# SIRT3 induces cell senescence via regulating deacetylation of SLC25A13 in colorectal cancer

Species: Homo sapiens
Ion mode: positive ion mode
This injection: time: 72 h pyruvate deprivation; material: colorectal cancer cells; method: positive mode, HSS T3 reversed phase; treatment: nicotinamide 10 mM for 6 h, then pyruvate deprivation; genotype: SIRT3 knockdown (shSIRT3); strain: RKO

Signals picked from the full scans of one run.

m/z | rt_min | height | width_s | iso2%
112.519 | 12.21 | 6.0e5 | 5 | -
366.305 | 12.21 | 5.3e5 | 15 | -
501.374 | 12.21 | 4.9e5 | 6 | -
338.775 | 12.21 | 4.1e5 | 9 | -
190.143 | 12.21 | 3.6e5 | 24 | -
676.487 | 12.22 | 3.5e6 | 48 | -
675.539 | 12.22 | 3.4e6 | 25 | 16
716.554 | 12.22 | 2.2e6 | 19 | -
612.347 | 12.22 | 2.0e6 | 5 | -
693.558 | 12.22 | 2.0e6 | 35 | -
242.153 | 12.22 | 1.6e6 | 3 | -
774.536 | 12.22 | 1.3e6 | 20 | -
830.563 | 12.22 | 1.2e6 | 21 | -
793.588 | 12.22 | 1.0e6 | 21 | -
778.570 | 12.22 | 8.1e5 | 14 | -
87.509 | 12.22 | 7.5e5 | 21 | -
452.392 | 12.22 | 6.7e5 | 6 | -
84.731 | 12.22 | 6.5e5 | 39 | -
84.283 | 12.22 | 6.5e5 | 20 | -
674.507 | 12.22 | 4.4e5 | 10 | -
862.623 | 12.22 | 4.3e5 | 10 | -
750.536 | 12.24 | 3.2e6 | 20 | -
785.584 | 12.24 | 2.9e6 | 19 | -
752.553 | 12.24 | 2.6e6 | 18 | -
279.230 | 12.24 | 2.4e6 | 5 | -
174.127 | 12.24 | 2.2e6 | 3 | -
136.021 | 12.24 | 1.9e6 | 37 | -
717.521 | 12.24 | 1.6e6 | 21 | -
812.610 | 12.24 | 1.5e6 | 22 | -
772.616 | 12.24 | 1.5e6 | 20 | -
353.297 | 12.24 | 1.5e6 | 16 | -
776.577 | 12.24 | 1.3e6 | 14 | -
760.638 | 12.24 | 1.1e6 | 19 | -
78.279 | 12.24 | 1.1e6 | 21 | -
820.615 | 12.24 | 1.1e6 | 39 | -
336.276 | 12.24 | 1.1e6 | 13 | -
794.563 | 12.24 | 1.1e6 | 20 | -
512.501 | 12.24 | 9.7e5 | 4 | -
700.523 | 12.24 | 9.1e5 | 10 | -
837.613 | 12.24 | 8.2e5 | 17 | -
365.297 | 12.24 | 7.1e5 | 16 | -
78.278 | 12.24 | 6.5e5 | 20 | -
166.086 | 12.24 | 4.6e5 | 21 | -
82.726 | 12.24 | 3.5e5 | 28 | -
87.622 | 12.24 | 3.0e5 | 14 | -
754.563 | 12.24 | 2.7e5 | 17 | -
810.593 | 12.25 | 2.9e6 | 22 | -
570.352 | 12.25 | 2.1e6 | 8 | -
688.487 | 12.25 | 1.7e6 | 17 | -
728.553 | 12.25 | 1.3e6 | 21 | -
96.840 | 12.25 | 1.1e6 | 10 | -
721.551 | 12.25 | 9.4e5 | 13 | -
790.533 | 12.25 | 8.2e5 | 18 | -
134.096 | 12.25 | 7.2e5 | 7 | -
312.324 | 12.25 | 7.1e5 | 9 | -
140.027 | 12.25 | 6.6e5 | 14 | -
765.521 | 12.25 | 6.3e5 | 11 | -
462.295 | 12.25 | 6.1e5 | 5 | -
764.554 | 12.25 | 6.0e5 | 18 | -
772.072 | 12.25 | 5.7e5 | 12 | -
662.472 | 12.25 | 5.2e5 | 13 | -
496.418 | 12.25 | 4.9e5 | 18 | -
81.729 | 12.25 | 4.9e5 | 14 | -
534.352 | 12.25 | 4.8e5 | 8 | -
84.506 | 12.25 | 4.6e5 | 15 | -
79.836 | 12.25 | 4.3e5 | 10 | -
149.098 | 12.25 | 4.3e5 | 61 | -
690.562 | 12.25 | 4.1e5 | 16 | -
79.021 | 12.25 | 4.1e5 | 16 | -
603.530 | 12.25 | 3.8e5 | 7 | -
79.952 | 12.25 | 3.4e5 | 12 | -
341.242 | 12.27 | 2.2e6 | 3 | -
748.576 | 12.27 | 1.3e6 | 20 | -
303.230 | 12.27 | 1.1e6 | 4 | -
149.089 | 12.27 | 1.1e6 | 63 | -
738.502 | 12.27 | 8.2e5 | 18 | -
816.642 | 12.27 | 5.9e5 | 13 | -
408.366 | 12.27 | 4.4e5 | 20 | -
89.841 | 12.27 | 3.8e5 | 4 | -
81.280 | 12.27 | 3.4e5 | 19 | -
799.599 | 12.27 | 3.1e5 | 22 | -
733.618 | 12.27 | 3.0e5 | 8 | -
525.372 | 12.28 | 9.2e5 | 14 | -
747.603 | 12.28 | 8.5e5 | 17 | -
271.225 | 12.28 | 8.1e5 | 9 | -
758.057 | 12.28 | 4.8e5 | 15 | -
352.319 | 12.28 | 4.6e5 | 8 | -
785.081 | 12.28 | 4.4e5 | 15 | -
786.625 | 12.28 | 4.3e5 | 13 | -
796.576 | 12.28 | 3.3e5 | 27 | -
228.195 | 12.30 | 3.7e6 | 6 | -
244.226 | 12.30 | 2.1e6 | 4 | -
88.076 | 12.30 | 1.9e6 | 58 | -
96.842 | 12.30 | 1.2e6 | 11 | -
192.083 | 12.30 | 9.4e5 | 4 | -
689.491 | 12.30 | 7.2e5 | 20 | -
776.549 | 12.30 | 7.0e5 | 13 | -
242.246 | 12.30 | 6.9e5 | 5 | -
209.153 | 12.30 | 4.4e5 | 4 | -
366.806 | 12.30 | 4.0e5 | 11 | -
577.515 | 12.30 | 3.6e5 | 17 | -
401.339 | 12.30 | 3.2e5 | 4 | -
817.587 | 12.30 | 2.9e5 | 8 | -
175.122 | 12.31 | 3.7e6 | 67 | -
385.267 | 12.31 | 2.3e6 | 4 | -
244.189 | 12.31 | 2.2e6 | 6 | -
226.179 | 12.31 | 1.9e6 | 5 | -
546.352 | 12.31 | 9.2e5 | 10 | -
571.356 | 12.31 | 6.3e5 | 7 | -
584.470 | 12.31 | 4.3e5 | 8 | -
208.169 | 12.31 | 2.7e5 | 5 | -
125.090 | 12.33 | 3.7e6 | 29 | -
300.288 | 12.33 | 2.0e6 | 7 | -
147.085 | 12.33 | 7.3e5 | 16 | -
198.127 | 12.33 | 5.3e5 | 10 | -
124.082 | 12.33 | 4.5e5 | 24 | -
109.076 | 12.33 | 4.3e5 | 18 | -
124.091 | 12.33 | 3.4e5 | 14 | -
760.488 | 12.33 | 3.2e5 | 19 | -
98.060 | 12.33 | 2.7e5 | 11 | -
255.230 | 12.34 | 4.0e6 | 4 | -
133.075 | 12.34 | 1.0e6 | 64 | -
128.107 | 12.34 | 6.6e5 | 67 | -
317.282 | 12.34 | 5.5e5 | 4 | -
345.183 | 12.34 | 4.8e5 | 4 | -
172.169 | 12.34 | 4.2e5 | 4 | -
162.110 | 12.34 | 3.9e5 | 12 | -
589.425 | 12.34 | 2.9e5 | 5 | -
612.347 | 12.35 | 2.9e6 | 6 | -
206.189 | 12.35 | 1.7e6 | 4 | -
302.213 | 12.35 | 1.5e6 | 6 | -
284.293 | 12.35 | 9.3e5 | 6 | -
79.841 | 12.35 | 5.1e5 | 8 | -
545.399 | 12.35 | 3.9e5 | 4 | -
88.112 | 12.35 | 3.6e5 | 23 | -
147.086 | 12.37 | 6.9e5 | 7 | -
313.272 | 12.37 | 6.6e5 | 9 | -
760.508 | 12.37 | 5.4e5 | 4 | -
536.425 | 12.37 | 5.0e5 | 5 | -
570.335 | 12.38 | 9.0e5 | 4 | -
281.246 | 12.38 | 4.6e5 | 5 | -
501.373 | 12.38 | 4.5e5 | 6 | -
320.254 | 12.40 | 1.3e6 | 4 | -
502.288 | 12.40 | 9.5e5 | 8 | -
96.840 | 12.40 | 9.3e5 | 6 | -
476.272 | 12.40 | 6.4e5 | 8 | -
299.257 | 12.40 | 4.4e5 | 6 | -
339.287 | 12.41 | 1.8e6 | 7 | -
530.320 | 12.41 | 1.1e6 | 8 | -
445.310 | 12.41 | 3.1e5 | 4 | -
328.319 | 12.43 | 1.3e6 | 5 | -
258.241 | 12.43 | 1.2e6 | 7 | -
352.228 | 12.43 | 7.2e5 | 6 | -
413.264 | 12.43 | 7.0e5 | 9 | -
370.329 | 12.43 | 5.3e5 | 8 | -
110.521 | 12.44 | 1.3e6 | 10 | -
96.842 | 12.44 | 7.0e5 | 10 | -
276.267 | 12.44 | 6.0e5 | 62 | -
111.522 | 12.44 | 4.2e5 | 6 | -
372.345 | 12.46 | 1.3e6 | 4 | -
147.097 | 12.46 | 6.3e5 | 16 | -
178.158 | 12.46 | 5.4e5 | 46 | -
272.257 | 12.49 | 1.2e6 | 3 | -
420.312 | 12.49 | 6.0e5 | 8 | -
345.263 | 12.50 | 3.1e6 | 30 | -
121.028 | 12.50 | 2.3e6 | 4 | -
760.610 | 12.50 | 9.2e5 | 8 | -
383.329 | 12.50 | 6.0e5 | 22 | -
346.256 | 12.50 | 5.6e5 | 32 | -
308.293 | 12.50 | 3.6e5 | 6 | -
766.568 | 12.52 | 2.6e6 | 7 | -
384.345 | 12.52 | 1.8e6 | 9 | -
830.563 | 12.52 | 1.5e6 | 6 | -
86.951 | 12.52 | 1.3e6 | 5 | -
700.485 | 12.52 | 1.2e6 | 6 | -
776.517 | 12.52 | 1.1e6 | 6 | -
828.546 | 12.52 | 8.0e5 | 5 | -
738.536 | 12.52 | 7.2e5 | 6 | -
725.488 | 12.52 | 6.6e5 | 4 | -
86.949 | 12.52 | 6.3e5 | 5 | -
791.572 | 12.52 | 6.1e5 | 5 | -
825.554 | 12.52 | 5.9e5 | 5 | -
818.598 | 12.52 | 5.8e5 | 7 | -
87.062 | 12.52 | 5.1e5 | 5 | -
742.474 | 12.52 | 4.7e5 | 7 | -
768.489 | 12.52 | 4.5e5 | 5 | -
84.731 | 12.52 | 3.4e5 | 7 | -
83.835 | 12.52 | 3.2e5 | 6 | -
814.566 | 12.52 | 3.2e5 | 6 | -
650.472 | 12.52 | 2.6e5 | 7 | -
740.552 | 12.53 | 3.4e6 | 6 | -
518.319 | 12.53 | 2.8e6 | 5 | -
804.548 | 12.53 | 2.1e6 | 7 | -
338.340 | 12.53 | 1.9e6 | 13 | -
778.532 | 12.53 | 1.4e6 | 7 | -
802.530 | 12.53 | 1.3e6 | 5 | -
770.504 | 12.53 | 1.0e6 | 6 | -
224.127 | 12.53 | 8.8e5 | 11 | -
724.484 | 12.53 | 8.6e5 | 5 | -
799.538 | 12.53 | 8.6e5 | 6 | -
